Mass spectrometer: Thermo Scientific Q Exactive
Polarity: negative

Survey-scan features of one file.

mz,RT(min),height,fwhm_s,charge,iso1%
204.913,14.79,6.2e4,6,-,-
360.932,14.79,5.0e4,7,-,-
294.960,14.79,4.9e4,9,-,-
196.983,14.82,2.0e5,8,-,-
100.985,14.82,1.7e5,8,-,-
162.960,14.82,8.9e4,7,-,-
368.919,14.82,5.5e4,6,-,-
336.971,14.82,5.4e4,7,-,-
94.030,14.82,4.8e4,60,-,-
122.025,14.82,4.1e4,13,-,-
144.027,14.82,4.1e4,7,-,-
344.958,14.84,3.2e5,10,-,-
101.981,14.84,2.7e5,4,-,-
114.934,14.84,2.1e5,6,-,-
313.171,14.84,1.7e5,10,-,-
302.947,14.84,1.4e5,7,-,-
132.923,14.84,1.4e5,6,-,-
270.942,14.84,1.4e5,8,-,-
118.927,14.84,1.2e5,6,-,-
300.991,14.84,7.2e4,4,-,-
167.071,14.84,6.5e4,7,-,-
192.911,14.84,6.2e4,4,-,-
152.035,14.84,4.9e4,50,-,-
154.947,14.86,4.0e5,7,-,-
224.165,14.86,3.9e5,13,-,-
426.961,14.86,2.2e5,11,-,-
156.001,14.86,2.0e5,28,-,-
232.979,14.86,1.7e5,4,-,-
258.986,14.86,1.2e5,10,-,-
384.950,14.86,9.0e4,13,-,-
466.953,14.86,7.9e4,7,-,-
136.991,14.86,7.5e4,38,-,-
161.035,14.86,5.8e4,7,-,-
442.992,14.89,4.0e5,13,-,-
524.995,14.89,2.2e5,10,-,-
352.945,14.89,2.1e5,10,-,-
434.948,14.89,1.7e5,12,-,-
268.041,14.89,1.2e5,14,-,-
156.028,14.89,7.2e4,8,-,-
101.010,14.89,6.2e4,14,-,-
168.066,14.89,6.2e4,7,-,-
180.037,14.91,4.1e5,12,-,-
197.048,14.91,3.7e5,7,-,-
166.983,14.91,3.6e5,10,-,-
343.001,14.91,2.7e5,17,-,-
508.963,14.91,2.6e5,12,-,-
236.065,14.91,2.6e5,12,-,-
516.951,14.91,2.5e5,11,-,-
137.027,14.91,1.8e5,10,-,-
267.090,14.91,1.5e5,7,-,-
227.005,14.91,1.4e5,8,-,-
235.181,14.91,1.3e5,12,-,-
299.006,14.91,1.2e5,15,-,-
101.006,14.91,1.1e5,6,-,-
638.947,14.91,9.0e4,6,-,-
117.001,14.91,8.1e4,8,-,-
548.956,14.91,7.7e4,8,-,-
598.954,14.93,3.4e5,15,-,-
590.967,14.93,2.7e5,11,-,-
201.020,14.93,2.7e5,11,-,-
576.972,14.93,1.9e5,13,-,-
352.213,14.93,1.9e5,14,-,-
82.003,14.93,1.7e5,7,-,-
225.994,14.93,1.5e5,7,-,-
215.015,14.93,1.3e5,10,-,-
282.057,14.93,1.2e5,11,-,-
99.038,14.93,1.0e5,13,-,-
141.195,14.93,1.0e5,7,-,-
395.173,14.93,9.9e4,6,-,-
130.060,14.93,6.8e4,132,-,-
504.970,14.95,4.3e5,8,-,-
265.075,14.95,2.6e5,8,-,-
836.976,14.95,2.3e5,6,-,-
390.000,14.95,2.0e5,11,-,-
100.010,14.95,1.9e5,12,-,-
224.999,14.95,1.8e5,14,-,-
802.952,14.95,1.7e5,13,-,-
524.967,14.95,1.4e5,6,-,-
156.998,14.95,1.3e5,10,-,-
97.027,14.95,1.3e5,7,-,-
212.090,14.95,1.2e5,8,-,-
198.074,14.95,1.1e5,12,-,-
119.058,14.95,1.1e5,11,-,-
389.005,14.95,1.0e5,11,-,-
99.037,14.95,9.0e4,15,-,-
340.990,14.95,4.9e4,7,-,-
545.971,14.98,4.0e5,10,-,-
672.970,14.98,2.3e5,12,-,-
721.958,14.98,2.0e5,20,-,-
345.219,14.98,1.6e5,21,-,-
681.459,14.98,1.3e5,7,2,103
463.969,14.98,1.1e5,8,-,-
494.969,14.98,1.1e5,7,-,-
432.047,14.98,5.6e4,11,-,-
658.975,15.00,4.1e5,17,-,-
512.986,15.00,3.7e5,13,-,-
731.012,15.00,3.4e5,11,-,-
740.978,15.00,2.4e5,13,-,-
606.969,15.00,2.3e5,13,-,-
331.000,15.00,1.8e5,12,-,-
884.955,15.00,1.7e5,8,-,-
344.811,15.00,1.6e5,15,-,-
141.195,15.00,1.5e5,6,-,-
813.014,15.00,1.5e5,6,-,-
181.086,15.00,1.2e5,17,-,-
233.154,15.00,1.2e5,8,-,-
427.299,15.00,5.6e4,11,-,-
140.997,15.02,4.6e5,7,-,-
141.041,15.02,4.3e5,8,-,-
82.003,15.02,2.2e5,6,-,-
754.973,15.02,2.1e5,10,-,-
444.984,15.02,1.8e5,6,-,-
425.004,15.02,1.3e5,15,-,-
457.182,15.02,5.3e4,10,-,-
140.991,15.03,3.1e5,11,-,-
587.475,15.03,2.1e5,7,-,-
375.178,15.03,1.6e5,13,-,-
140.980,15.03,1.3e5,11,-,-
135.045,15.03,1.0e5,5,-,-
705.984,15.03,6.4e4,10,-,-
675.022,15.03,6.0e4,7,-,-
304.964,15.03,5.1e4,7,-,-
262.876,15.04,1.4e5,21,-,-
142.966,15.04,1.2e5,26,-,-
210.007,15.04,5.4e4,4,-,-
647.971,15.05,1.9e5,4,-,-
582.979,15.05,5.9e4,10,-,-
710.479,15.06,3.2e5,11,2,56
674.979,15.06,1.6e5,4,-,-
966.958,15.06,9.7e4,9,-,-
124.001,15.07,4.0e5,19,-,-
920.546,15.07,3.2e5,2,-,-
412.992,15.07,2.0e5,4,-,-
565.968,15.07,1.6e5,14,-,-
664.983,15.07,1.3e5,9,-,-
381.009,15.07,6.7e4,16,-,-
90.019,15.07,6.1e4,3,-,-
676.992,15.08,2.0e5,13,-,-
595.491,15.08,1.3e5,12,-,-
227.004,15.08,1.3e5,3,-,-
350.044,15.08,6.9e4,15,-,-
198.074,15.08,5.0e4,3,-,-
628.476,15.09,2.9e5,11,2,49
803.961,15.09,2.1e5,3,-,-
203.032,15.09,2.1e5,6,-,-
669.979,15.09,1.6e5,5,-,-
580.006,15.09,1.3e5,4,-,-
113.993,15.09,1.3e5,4,-,-
344.813,15.09,1.1e5,7,-,-
623.981,15.09,6.0e4,6,-,-
560.978,15.09,5.6e4,3,-,-
118.969,15.10,3.6e5,27,-,-
833.483,15.10,2.9e5,10,-,-
635.991,15.10,2.7e5,13,-,-
511.026,15.10,2.2e5,6,-,-
115.076,15.10,2.2e5,5,-,-
554.039,15.10,2.1e5,9,-,-
754.973,15.10,1.7e5,4,-,-
426.735,15.10,4.8e4,5,-,-
904.984,15.11,2.1e5,10,-,-
140.985,15.11,1.9e5,8,-,-
956.487,15.11,1.7e5,10,-,-
140.009,15.11,1.6e5,4,-,-
763.964,15.11,1.5e5,7,-,-
845.464,15.11,1.4e5,4,2,157
131.090,15.11,7.5e4,5,-,-
140.983,15.12,1.6e5,6,-,-
82.002,15.12,1.5e5,3,-,-
826.015,15.12,1.4e5,3,-,-
908.519,15.12,6.9e4,5,-,-
813.014,15.13,2.0e5,3,-,-
918.979,15.13,5.5e4,2,-,-
120.020,15.14,1.6e5,3,-,-
222.981,15.14,1.1e5,12,-,-
874.484,15.15,2.8e5,11,-,-
224.165,15.15,2.7e5,6,-,-
429.022,15.15,2.4e5,13,-,-
885.963,15.15,2.4e5,8,-,-
141.235,15.15,1.8e5,10,-,-
826.515,15.15,1.2e5,10,-,-
728.522,15.15,6.6e4,4,-,-
669.478,15.15,3.3e5,16,-,-
486.006,15.15,6.1e4,4,-,-
914.984,15.16,3.9e5,12,-,-
97.026,15.16,8.4e4,6,-,-
833.984,15.16,8.3e4,5,-,-
141.048,15.18,2.7e5,5,-,-
183.013,15.18,1.8e5,8,-,-
874.988,15.18,1.5e5,3,-,-
125.993,15.18,8.9e4,4,-,-
387.788,15.18,7.8e4,9,-,-
347.019,15.19,4.1e5,27,-,-
755.993,15.19,2.8e5,2,-,-
444.984,15.19,2.7e5,4,-,-
781.005,15.19,2.6e5,3,-,-
166.983,15.19,2.4e5,2,-,-
987.011,15.19,2.4e5,2,-,-
837.996,15.19,2.0e5,6,-,-
141.123,15.19,1.7e5,9,-,-
538.019,15.19,6.6e4,4,-,-
